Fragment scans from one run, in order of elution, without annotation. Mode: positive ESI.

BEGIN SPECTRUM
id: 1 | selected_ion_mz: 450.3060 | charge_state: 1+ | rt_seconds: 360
#Peak m/z,abundance (%)
392.388,100
433.278,47
395.180,37
394.172,32
432.397,29
387.347,25
405.328,19
390.269,13
295.184,13
315.248,13
374.278,12
407.237,11
333.257,11
306.761,10
368.319,9
329.297,8
406.336,7
369.323,7
345.239,7
181.117,7
179.075,7
127.014,7
263.149,6
114.954,6
414.328,5
370.777,5
433.971,5
415.278,5
END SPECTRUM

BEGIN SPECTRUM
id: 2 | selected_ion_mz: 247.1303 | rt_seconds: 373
#Peak m/z,abundance (%)
229.169,100
219.197,84
201.154,28
149.041,24
191.122,15
205.177,13
177.091,11
134.997,11
189.151,10
203.140,9
125.038,7
187.169,6
173.162,5
124.008,5
163.194,5
175.103,5
202.218,4
230.154,4
123.016,4
217.254,4
219.920,3
121.052,3
151.106,3
147.044,3
207.203,3
109.113,3
81.097,2
149.871,2
END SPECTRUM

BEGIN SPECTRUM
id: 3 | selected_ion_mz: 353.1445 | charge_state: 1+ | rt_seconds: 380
#Peak m/z,abundance (%)
353.145,100
301.215,1
210.109,1
262.089,1
194.115,1
318.242,1
300.234,1
END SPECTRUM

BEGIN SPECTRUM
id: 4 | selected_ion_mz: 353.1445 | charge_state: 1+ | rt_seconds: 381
#Peak m/z,abundance (%)
335.306,100
318.322,51
336.351,40
293.287,26
295.256,15
300.374,15
279.251,11
307.277,9
301.333,9
265.223,8
123.077,8
271.056,8
275.302,6
251.227,6
179.111,6
309.232,6
235.151,5
289.324,4
165.123,4
225.182,4
211.208,4
209.211,4
308.328,4
177.195,4
137.101,3
149.146,3
325.247,3
195.100,3
END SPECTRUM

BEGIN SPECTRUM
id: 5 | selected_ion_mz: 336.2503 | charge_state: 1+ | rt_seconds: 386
#Peak m/z,abundance (%)
318.185,100
252.089,28
308.211,14
319.267,12
163.013,12
278.285,7
141.074,7
169.063,5
304.201,5
159.027,4
234.133,4
END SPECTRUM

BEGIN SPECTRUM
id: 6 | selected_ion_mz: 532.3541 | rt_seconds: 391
#Peak m/z,abundance (%)
375.172,100
431.234,50
487.296,12
319.109,7
END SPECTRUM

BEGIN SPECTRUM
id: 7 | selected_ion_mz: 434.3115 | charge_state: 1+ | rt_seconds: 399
#Peak m/z,abundance (%)
376.280,100
333.252,89
389.339,44
322.728,35
417.314,28
416.259,24
392.231,11
402.190,9
399.313,8
123.116,7
315.381,6
353.071,5
321.043,5
364.029,5
345.264,5
323.929,5
292.205,5
305.291,4
334.165,4
349.087,4
319.980,4
195.059,4
375.414,3
276.205,3
212.918,3
378.185,3
357.258,3
403.350,3
END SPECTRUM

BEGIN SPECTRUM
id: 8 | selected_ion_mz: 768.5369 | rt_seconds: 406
#Peak m/z,abundance (%)
670.843,100
750.512,77
465.347,66
751.530,56
455.087,54
485.144,33
696.717,26
564.109,25
749.025,22
607.350,19
485.912,16
487.765,15
509.576,14
669.267,13
561.680,13
592.262,13
538.289,13
367.212,12
441.433,12
596.264,12
219.139,11
722.285,11
709.354,11
659.940,11
499.679,9
724.188,9
393.351,9
733.561,9
END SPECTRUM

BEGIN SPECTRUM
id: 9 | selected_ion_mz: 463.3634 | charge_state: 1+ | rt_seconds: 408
#Peak m/z,abundance (%)
376.309,100
446.250,16
445.418,16
455.080,9
405.243,6
387.437,4
400.391,3
379.146,3
403.365,3
418.405,3
428.451,2
417.491,2
END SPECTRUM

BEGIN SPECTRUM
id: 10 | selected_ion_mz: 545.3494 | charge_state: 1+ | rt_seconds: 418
#Peak m/z,abundance (%)
528.432,100
471.403,89
485.533,66
527.492,65
429.299,65
376.421,51
295.287,51
415.393,46
413.458,41
487.462,40
195.149,31
425.330,24
313.313,20
500.054,19
357.238,19
453.409,19
353.303,19
286.121,18
181.049,18
170.088,18
384.848,17
501.467,16
239.098,15
399.427,14
467.681,14
427.389,14
356.276,14
283.290,14
END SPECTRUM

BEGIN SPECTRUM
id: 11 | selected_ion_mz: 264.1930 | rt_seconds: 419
#Peak m/z,abundance (%)
246.146,100
247.133,69
150.078,29
236.197,29
148.984,23
189.179,20
190.124,13
218.034,12
232.089,10
229.161,8
204.122,7
202.060,7
191.108,6
207.099,6
181.124,6
178.103,6
177.117,6
201.206,6
228.123,6
141.050,6
122.940,6
166.101,5
221.162,5
163.088,5
219.155,5
113.110,5
248.136,5
142.068,4
END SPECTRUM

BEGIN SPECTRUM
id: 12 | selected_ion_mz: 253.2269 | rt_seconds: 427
#Peak m/z,abundance (%)
235.140,100
217.218,21
236.177,18
197.141,13
207.197,12
225.199,10
211.103,10
219.191,10
218.188,10
192.992,7
177.105,7
123.029,5
175.008,5
171.153,4
179.094,4
195.205,4
167.020,4
111.078,3
139.146,3
137.078,3
113.001,3
149.070,3
133.064,3
125.092,3
237.300,3
165.163,3
226.122,3
181.092,3
END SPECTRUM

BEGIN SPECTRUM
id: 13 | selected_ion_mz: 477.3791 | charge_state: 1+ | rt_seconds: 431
#Peak m/z,abundance (%)
102.060,100
376.342,44
378.320,25
432.336,20
377.321,12
459.426,9
414.413,8
460.512,8
164.992,4
419.474,4
375.326,3
461.315,3
355.201,2
END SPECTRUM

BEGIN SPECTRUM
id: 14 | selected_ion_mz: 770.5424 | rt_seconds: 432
#Peak m/z,abundance (%)
585.699,100
752.419,97
395.276,72
610.441,59
753.386,59
466.197,53
708.502,43
600.252,38
565.591,37
394.394,36
456.475,32
563.689,32
505.457,31
439.274,29
587.244,27
625.792,27
756.774,26
709.202,26
706.537,26
655.943,23
713.516,22
619.784,22
457.760,21
487.196,20
722.233,20
694.191,20
682.376,20
696.569,20
END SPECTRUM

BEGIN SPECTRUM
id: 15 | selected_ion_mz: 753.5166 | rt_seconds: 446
#Peak m/z,abundance (%)
377.283,100
378.269,59
376.299,56
END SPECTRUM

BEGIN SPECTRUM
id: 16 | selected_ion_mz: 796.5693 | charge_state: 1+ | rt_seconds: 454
#Peak m/z,abundance (%)
398.380,100
698.652,50
721.952,49
780.761,45
778.879,43
779.523,43
399.440,39
513.402,38
614.394,34
777.355,31
711.492,29
582.111,28
738.470,28
628.647,26
767.592,26
605.772,26
695.509,26
734.140,26
575.614,25
589.919,25
512.312,23
754.253,23
445.202,23
626.938,22
400.204,22
788.010,20
460.238,19
464.755,19
END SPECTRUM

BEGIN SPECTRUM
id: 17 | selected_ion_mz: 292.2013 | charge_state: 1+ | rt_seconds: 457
#Peak m/z,abundance (%)
275.129,100
209.054,78
274.198,32
210.049,21
257.221,17
219.148,6
239.167,6
184.127,4
177.060,3
156.155,3
180.142,3
275.917,3
194.106,3
163.040,2
170.064,2
218.132,2
148.998,2
END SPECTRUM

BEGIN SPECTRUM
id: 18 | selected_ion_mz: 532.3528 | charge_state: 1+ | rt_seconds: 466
#Peak m/z,abundance (%)
375.171,100
431.234,21
319.109,14
157.133,3
487.299,2
156.138,2
END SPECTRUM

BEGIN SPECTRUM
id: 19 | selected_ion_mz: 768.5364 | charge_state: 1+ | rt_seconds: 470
#Peak m/z,abundance (%)
393.306,100
376.369,70
751.663,55
628.468,51
733.497,45
749.225,42
470.047,34
724.042,31
703.976,30
639.037,29
593.182,28
539.487,27
739.257,23
750.445,22
711.465,22
684.131,17
726.726,17
580.506,13
479.331,7
END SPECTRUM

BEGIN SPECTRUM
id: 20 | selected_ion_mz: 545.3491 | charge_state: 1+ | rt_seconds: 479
#Peak m/z,abundance (%)
485.223,100
376.312,77
170.171,74
527.356,47
528.464,35
471.448,20
364.973,19
459.422,17
529.266,17
413.373,16
488.492,15
440.347,15
343.279,14
318.088,14
255.275,13
501.309,12
516.609,12
457.350,12
386.191,11
207.998,11
460.411,11
503.932,10
407.015,10
519.124,10
424.206,10
509.163,9
369.402,9
425.288,9
END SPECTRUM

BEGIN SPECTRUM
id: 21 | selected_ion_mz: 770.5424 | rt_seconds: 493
#Peak m/z,abundance (%)
753.561,100
740.412,97
752.681,94
395.438,76
394.452,75
626.404,71
761.468,65
508.360,60
704.366,59
486.222,58
509.567,55
670.346,55
537.187,50
683.657,47
538.228,43
686.594,43
401.189,43
507.194,42
506.417,39
441.371,39
685.207,34
707.168,32
531.609,31
487.379,30
726.612,30
734.613,29
715.690,26
379.170,24
END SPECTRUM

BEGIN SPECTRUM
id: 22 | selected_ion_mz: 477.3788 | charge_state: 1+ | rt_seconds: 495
#Peak m/z,abundance (%)
102.036,100
376.245,44
378.318,28
377.345,11
421.330,6
460.392,4
459.315,4
420.304,3
END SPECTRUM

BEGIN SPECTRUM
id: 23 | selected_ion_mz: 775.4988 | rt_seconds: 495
#Peak m/z,abundance (%)
399.244,100
398.241,60
400.247,59
END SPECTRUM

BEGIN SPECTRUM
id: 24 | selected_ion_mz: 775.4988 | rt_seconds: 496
#Peak m/z,abundance (%)
399.299,100
400.297,58
398.292,57
END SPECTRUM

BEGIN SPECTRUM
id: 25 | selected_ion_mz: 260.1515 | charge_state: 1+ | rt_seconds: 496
#Peak m/z,abundance (%)
260.150,100
245.129,10
176.094,1
177.079,1
END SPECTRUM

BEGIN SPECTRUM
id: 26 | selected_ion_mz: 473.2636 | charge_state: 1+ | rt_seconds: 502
#Peak m/z,abundance (%)
455.407,100
413.279,72
374.415,43
464.551,35
417.397,35
341.229,32
454.739,32
353.250,29
456.259,26
438.261,24
373.365,19
339.085,19
239.125,18
429.346,18
267.257,17
371.220,17
225.200,15
335.217,15
431.133,15
414.092,15
435.253,15
415.078,15
427.330,14
348.277,14
255.193,14
391.417,13
424.283,13
379.355,12
END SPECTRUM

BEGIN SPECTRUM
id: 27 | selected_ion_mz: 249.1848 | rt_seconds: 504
#Peak m/z,abundance (%)
231.162,100
249.182,69
126.985,38
175.094,30
135.065,23
193.119,20
149.071,13
109.074,8
191.101,7
189.081,7
232.209,5
203.220,5
161.045,4
176.099,4
179.101,4
213.168,4
221.255,3
217.193,3
207.125,3
177.156,3
133.050,3
151.136,3
99.100,2
END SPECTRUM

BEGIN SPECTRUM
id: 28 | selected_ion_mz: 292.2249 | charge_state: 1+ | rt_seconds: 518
#Peak m/z,abundance (%)
275.157,100
274.189,36
257.150,23
239.174,6
170.163,5
159.083,4
194.095,4
156.009,4
166.067,4
260.243,3
184.108,3
215.014,3
247.236,3
220.164,3
208.181,3
177.036,3
180.112,2
236.257,2
END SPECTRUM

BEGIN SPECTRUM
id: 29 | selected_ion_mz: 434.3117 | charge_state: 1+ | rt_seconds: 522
#Peak m/z,abundance (%)
416.307,100
376.368,46
389.214,30
417.309,29
323.064,29
320.772,21
390.430,17
377.402,16
164.886,10
388.303,9
323.953,9
350.163,8
399.390,8
425.496,8
374.312,7
324.914,6
197.173,5
185.105,4
375.348,4
349.275,4
276.082,4
398.228,4
314.273,4
322.099,4
211.131,4
125.149,4
220.195,3
149.192,3
END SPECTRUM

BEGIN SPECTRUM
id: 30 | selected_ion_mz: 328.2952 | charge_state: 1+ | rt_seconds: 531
#Peak m/z,abundance (%)
310.247,100
311.229,77
253.019,42
206.082,42
292.294,23
205.129,18
251.083,16
293.207,15
283.273,14
207.083,10
252.006,9
240.156,8
255.174,8
208.058,7
170.093,7
149.008,7
269.189,6
266.135,6
265.280,6
209.131,6
175.013,5
177.145,5
189.033,5
313.221,5
272.140,4
300.197,4
297.147,4
216.235,4
END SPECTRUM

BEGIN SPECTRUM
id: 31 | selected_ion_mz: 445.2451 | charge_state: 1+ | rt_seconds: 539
#Peak m/z,abundance (%)
429.141,100
428.290,24
427.324,19
437.041,7
341.172,6
383.216,6
399.231,6
389.266,6
371.311,5
360.229,4
289.260,4
185.061,3
385.220,3
199.121,3
372.196,3
331.039,3
396.303,3
375.134,3
387.356,3
344.307,3
253.282,3
279.269,3
329.251,2
188.975,2
291.112,2
203.173,2
347.242,2
END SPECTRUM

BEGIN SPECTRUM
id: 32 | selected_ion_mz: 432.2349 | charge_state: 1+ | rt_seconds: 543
#Peak m/z,abundance (%)
331.130,100
387.193,58
98.984,13
210.951,2
275.067,2
END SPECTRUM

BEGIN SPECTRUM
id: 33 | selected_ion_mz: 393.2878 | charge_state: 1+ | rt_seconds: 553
#Peak m/z,abundance (%)
140.107,100
376.259,52
337.024,8
320.221,4
END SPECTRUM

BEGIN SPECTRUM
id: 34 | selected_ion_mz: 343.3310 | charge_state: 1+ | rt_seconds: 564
#Peak m/z,abundance (%)
285.134,100
222.982,72
240.257,61
104.891,56
325.243,54
294.210,26
186.132,17
295.278,15
243.039,15
221.140,14
84.909,13
303.021,12
183.181,11
258.159,11
172.111,11
301.206,9
297.362,8
195.206,7
271.279,6
281.266,6
95.095,6
224.027,5
250.037,5
326.203,5
307.176,5
200.093,5
222.046,5
125.068,4
END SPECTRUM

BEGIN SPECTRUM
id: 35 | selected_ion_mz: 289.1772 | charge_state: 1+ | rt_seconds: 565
#Peak m/z,abundance (%)
271.131,100
243.202,22
261.201,19
148.962,17
228.180,14
106.052,12
233.164,9
189.090,9
231.148,8
245.151,7
253.233,6
273.253,6
227.251,6
171.162,5
247.139,5
219.131,5
99.075,5
215.175,5
229.260,4
107.089,4
230.183,4
272.201,4
251.159,3
89.063,3
205.205,3
167.055,3
203.075,3
191.096,3
END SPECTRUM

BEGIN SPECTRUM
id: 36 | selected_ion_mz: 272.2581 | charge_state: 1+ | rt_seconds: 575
#Peak m/z,abundance (%)
272.256,100
255.266,48
254.289,40
237.189,7
226.143,6
231.230,5
215.123,5
227.108,4
217.127,3
230.121,2
240.195,2
134.091,2
209.208,2
149.027,2
180.102,1
160.178,1
213.207,1
104.001,1
203.259,1
171.117,1
205.245,1
184.190,1
175.142,1
END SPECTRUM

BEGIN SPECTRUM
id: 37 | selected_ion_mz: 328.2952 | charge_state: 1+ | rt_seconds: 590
#Peak m/z,abundance (%)
310.231,100
256.134,61
311.311,56
253.018,42
250.982,23
255.145,18
283.220,17
149.024,16
292.309,16
150.015,14
251.970,14
257.220,13
207.258,12
206.160,12
282.330,10
249.152,9
268.241,9
232.295,8
170.118,8
250.008,8
105.038,8
275.253,7
312.264,7
269.115,7
174.941,7
300.252,6
297.133,6
188.053,6
END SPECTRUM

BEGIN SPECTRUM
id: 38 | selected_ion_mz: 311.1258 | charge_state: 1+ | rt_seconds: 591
#Peak m/z,abundance (%)
293.272,100
142.857,62
294.234,18
279.314,13
276.322,9
278.326,8
275.318,8
255.228,6
236.999,6
251.216,5
165.146,5
213.141,5
179.109,4
195.023,4
149.134,3
283.191,3
197.249,3
247.265,3
184.116,3
157.085,3
END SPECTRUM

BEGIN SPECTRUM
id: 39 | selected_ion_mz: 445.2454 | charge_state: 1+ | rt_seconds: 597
#Peak m/z,abundance (%)
429.104,100
427.270,21
428.324,15
403.164,7
373.314,5
399.409,5
329.838,5
277.260,4
426.426,4
410.413,4
436.929,4
401.955,3
341.076,3
387.313,3
409.395,3
343.216,3
327.131,2
323.183,2
413.299,2
296.155,2
271.189,2
411.124,2
382.097,2
END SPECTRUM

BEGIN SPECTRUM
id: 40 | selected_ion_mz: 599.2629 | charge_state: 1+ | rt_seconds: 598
#Peak m/z,abundance (%)
311.137,100
431.107,14
312.195,8
554.433,4
END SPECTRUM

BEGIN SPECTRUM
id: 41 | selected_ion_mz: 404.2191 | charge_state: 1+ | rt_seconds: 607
#Peak m/z,abundance (%)
386.257,100
387.217,53
359.347,33
344.249,27
135.084,22
358.346,22
341.299,21
318.342,20
330.159,19
369.258,17
320.300,16
302.131,15
307.177,14
191.142,12
328.239,12
170.043,12
306.257,11
100.021,11
332.408,10
325.350,10
372.290,8
169.081,8
322.333,7
376.398,7
348.186,7
215.094,7
143.021,7
310.296,7
END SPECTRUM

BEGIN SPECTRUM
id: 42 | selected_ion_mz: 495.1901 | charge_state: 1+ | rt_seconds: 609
#Peak m/z,abundance (%)
439.148,100
369.175,15
477.395,4
440.139,4
313.207,3
383.191,3
437.269,2
END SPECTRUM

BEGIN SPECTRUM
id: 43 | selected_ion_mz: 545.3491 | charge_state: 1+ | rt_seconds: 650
#Peak m/z,abundance (%)
249.876,100
528.460,90
527.463,69
487.548,46
388.408,40
536.164,35
501.127,25
509.554,25
513.442,23
489.373,21
460.323,21
338.357,19
482.275,18
510.208,17
316.353,17
313.116,17
207.964,16
447.252,16
366.426,16
255.056,14
337.275,14
304.290,13
502.479,12
430.475,11
450.421,11
329.250,11
445.445,11
426.352,11
END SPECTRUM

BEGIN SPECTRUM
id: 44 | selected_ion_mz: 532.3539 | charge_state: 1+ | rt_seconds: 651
#Peak m/z,abundance (%)
375.172,100
431.234,26
319.109,13
487.295,4
END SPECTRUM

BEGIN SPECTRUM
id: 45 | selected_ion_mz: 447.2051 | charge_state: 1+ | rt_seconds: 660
#Peak m/z,abundance (%)
391.210,100
353.193,42
289.092,34
431.224,29
141.110,29
429.342,28
430.438,21
403.316,13
392.238,11
387.383,9
307.171,8
85.094,8
401.355,7
354.335,6
297.099,5
389.247,4
411.448,4
402.457,4
164.939,3
327.219,3
166.956,3
415.379,3
255.239,3
383.280,3
419.428,3
149.054,2
196.092,2
358.270,2
END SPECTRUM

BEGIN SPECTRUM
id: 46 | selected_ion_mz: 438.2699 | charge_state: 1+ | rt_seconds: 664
#Peak m/z,abundance (%)
393.257,100
309.200,76
375.248,64
318.241,42
142.948,37
308.196,34
128.954,13
356.188,13
199.166,9
154.816,8
249.871,7
114.061,7
310.938,7
200.920,6
END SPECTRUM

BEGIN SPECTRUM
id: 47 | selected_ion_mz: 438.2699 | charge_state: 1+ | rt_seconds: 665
#Peak m/z,abundance (%)
393.314,100
421.278,63
318.291,33
420.413,16
392.386,8
340.363,3
338.336,2
END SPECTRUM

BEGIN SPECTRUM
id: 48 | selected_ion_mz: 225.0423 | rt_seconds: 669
#Peak m/z,abundance (%)
207.131,100
209.114,66
105.082,39
179.230,22
123.058,19
113.118,16
151.119,13
137.106,12
165.136,11
183.120,11
211.123,9
109.085,9
208.098,9
189.148,7
169.088,6
155.202,5
167.142,5
97.112,4
111.135,4
163.174,4
121.015,4
168.131,4
197.157,4
112.090,3
69.027,3
71.063,3
143.123,3
213.042,3
END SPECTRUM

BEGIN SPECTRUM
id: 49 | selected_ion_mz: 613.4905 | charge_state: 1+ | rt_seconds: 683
#Peak m/z,abundance (%)
318.310,100
596.190,59
595.481,51
357.176,38
570.135,31
319.250,28
358.243,28
553.411,28
597.850,24
356.171,24
292.217,23
495.567,22
567.466,21
532.302,21
531.479,21
253.146,20
550.451,20
568.477,15
355.084,15
336.761,14
577.523,14
325.378,14
551.571,13
502.520,13
527.505,12
554.231,12
477.256,12
525.355,11
END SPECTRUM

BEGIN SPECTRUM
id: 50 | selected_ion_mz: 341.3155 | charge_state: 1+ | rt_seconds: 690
#Peak m/z,abundance (%)
324.343,100
323.316,51
278.274,49
293.282,45
219.099,44
128.019,42
269.261,27
294.290,13
281.301,11
260.269,10
166.153,8
306.382,7
287.329,7
295.247,6
288.342,6
275.288,5
339.338,4
204.155,4
133.133,4
168.111,4
265.315,4
283.255,4
279.241,4
125.048,4
223.241,3
264.322,3
121.135,3
270.117,3
END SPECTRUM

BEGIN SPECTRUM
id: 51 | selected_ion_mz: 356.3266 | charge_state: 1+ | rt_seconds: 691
#Peak m/z,abundance (%)
142.938,100
318.242,19
144.936,14
286.010,13
128.076,12
342.953,12
132.135,12
END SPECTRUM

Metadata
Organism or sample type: Homo sapiens
Mass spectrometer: LTQ Orbitrap Velos
Time: 18 hours
Treatment: mock infection
Method: lipidomics, positive mode
Material: Calu-3 2B4 cells
Study: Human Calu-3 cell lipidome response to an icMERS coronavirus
